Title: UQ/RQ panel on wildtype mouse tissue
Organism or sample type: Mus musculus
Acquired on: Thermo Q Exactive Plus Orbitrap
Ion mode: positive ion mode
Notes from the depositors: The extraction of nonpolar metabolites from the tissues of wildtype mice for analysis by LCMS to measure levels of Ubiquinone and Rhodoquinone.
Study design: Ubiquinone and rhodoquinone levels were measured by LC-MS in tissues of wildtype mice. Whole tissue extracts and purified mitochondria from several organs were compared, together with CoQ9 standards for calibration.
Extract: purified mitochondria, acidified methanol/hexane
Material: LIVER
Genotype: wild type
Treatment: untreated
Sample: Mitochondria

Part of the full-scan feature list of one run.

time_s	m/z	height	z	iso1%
414	605.417	2.1e4	-	-
414	661.506	2.0e4	-	-
414	937.706	7.9e4	-	-
414	871.709	6.0e4	1	39
414	939.700	4.0e4	1	72
414	669.422	2.6e4	-	-
414	936.711	2.5e4	-	-
414	796.528	2.1e4	-	-
414	791.552	2.0e4	-	-
414	773.445	2.0e4	1	52
414	767.530	1.9e4	-	-
415	853.169	2.4e4	-	-
415	727.461	2.3e4	-	-
416	642.513	2.8e4	-	-
416	938.704	4.9e4	-	-
416	625.399	2.8e4	-	-
416	649.446	2.1e4	-	-
417	932.776	6.8e4	-	-
417	685.420	5.7e4	1	58
417	688.525	3.7e4	-	-
417	913.708	3.6e4	-	-
417	949.753	3.0e4	1	37
417	914.727	2.6e4	-	-
417	854.170	2.2e4	1	83
417	748.552	2.1e4	-	-
417	940.693	2.0e4	-	-
417	828.721	1.9e4	-	-
417	647.469	1.9e4	-	-
417	850.785	3.7e4	-	-
417	843.697	2.8e4	1	73
417	629.503	2.0e4	-	-
417	874.264	1.8e4	-	-
418	622.618	3.0e4	-	-
418	604.610	2.0e4	-	-
419	827.721	4.2e4	-	-
419	983.811	2.5e4	1	64
419	947.746	7.9e4	1	70
419	957.790	5.7e4	1	64
419	822.762	2.7e4	1	58
420	973.761	5.5e4	1	58
420	927.840	4.4e4	-	-
420	952.846	4.2e4	1	78
420	979.857	1.9e4	-	-
421	650.646	3.8e4	-	-
421	898.744	3.4e4	-	-
421	880.620	2.5e4	-	-
421	710.512	2.4e4	-	-
421	792.586	1.8e4	-	-
421	907.661	3.6e4	-	-
421	913.694	3.3e4	-	-
421	912.701	3.2e4	-	-
421	636.638	2.5e4	-	-
421	738.504	2.4e4	-	-
421	661.497	1.8e4	-	-
421	872.734	1.8e4	-	-
422	638.618	3.5e4	-	-
422	750.522	2.6e4	-	-
422	978.866	1.8e4	-	-
423	726.457	1.9e4	-	-
425	805.706	2.6e4	1	59
426	870.713	3.6e4	-	-
426	884.683	3.1e4	-	-
426	933.678	2.7e4	-	-
426	853.743	2.2e4	-	-
426	863.622	1.9e4	-	-
426	841.668	1.8e4	1	86
427	907.671	4.3e4	1	51
427	941.694	3.0e4	-	-
427	915.673	2.3e4	-	-
428	934.692	1.9e4	-	-
429	685.434	7.5e4	1	46
429	935.712	4.9e4	1	61
429	865.664	2.6e4	-	-
429	945.724	2.3e4	-	-
429	944.719	2.1e4	-	-
429	927.815	2.6e4	-	-
429	889.822	2.5e4	-	-
430	888.808	4.3e4	-	-
430	944.703	2.0e4	-	-
430	894.722	5.6e4	-	-
430	631.551	2.5e4	-	-
430	792.573	1.9e4	-	-
430	780.557	1.8e4	-	-
431	883.700	5.8e4	1	69
431	867.725	5.6e4	1	66
431	925.703	2.6e4	-	-
431	951.700	2.2e4	-	-
431	881.642	2.1e4	-	-
432	862.786	3.8e4	1	57
433	658.511	2.8e4	-	-
433	732.557	2.2e4	-	-
435	738.515	2.5e4	-	-
435	909.695	5.9e4	1	66
435	885.695	2.9e4	1	62
435	871.723	2.6e4	-	-
436	615.573	6.0e4	-	-
437	857.676	2.0e4	-	-
437	841.697	1.8e4	-	-
439	627.666	1.9e4	-	-
441	626.667	3.4e4	-	-
